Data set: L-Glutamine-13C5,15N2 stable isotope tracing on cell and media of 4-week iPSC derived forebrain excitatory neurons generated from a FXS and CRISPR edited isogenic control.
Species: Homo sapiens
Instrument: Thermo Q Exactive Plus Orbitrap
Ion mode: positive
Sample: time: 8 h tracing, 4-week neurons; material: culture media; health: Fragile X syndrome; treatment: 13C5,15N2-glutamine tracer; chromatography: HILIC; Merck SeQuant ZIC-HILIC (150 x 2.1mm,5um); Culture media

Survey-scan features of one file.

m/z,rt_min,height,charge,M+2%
850.784,3.14,5.5e4,-,-
192.102,3.14,5.0e4,-,-
146.060,3.16,7.8e4,-,-
211.181,3.16,6.8e4,-,-
215.103,3.16,6.3e4,-,-
124.059,3.19,5.8e5,-,-
80.021,3.19,3.2e5,-,-
368.425,3.19,2.0e5,-,-
124.053,3.19,1.0e5,-,-
123.051,3.19,6.0e4,-,-
259.190,3.19,5.9e4,-,-
156.175,3.19,5.6e4,-,-
139.061,3.19,5.4e4,-,-
141.085,3.19,5.1e4,-,-
84.064,3.19,4.6e4,-,-
348.326,3.21,1.5e5,-,-
138.055,3.21,1.1e5,-,-
214.108,3.21,4.6e4,-,-
174.149,3.21,4.6e4,-,-
97.040,3.24,1.8e5,-,-
142.159,3.24,1.6e5,-,-
102.055,3.24,1.3e5,-,-
228.145,3.24,6.9e4,-,-
119.061,3.24,6.2e4,-,-
127.062,3.24,5.6e4,-,-
176.038,3.26,1.7e5,-,-
237.134,3.26,7.3e4,-,-
127.050,3.26,7.1e4,-,-
200.128,3.26,6.8e4,-,-
180.045,3.26,6.5e4,-,-
369.428,3.26,6.3e4,-,-
544.232,3.26,6.3e4,-,-
125.096,3.26,5.9e4,-,-
286.310,3.26,5.8e4,-,-
132.066,3.26,5.7e4,-,-
340.394,3.26,5.4e4,-,-
236.073,3.26,5.0e4,-,-
453.343,3.28,7.9e4,-,-
111.075,3.28,5.9e4,-,-
168.102,3.28,5.9e4,-,-
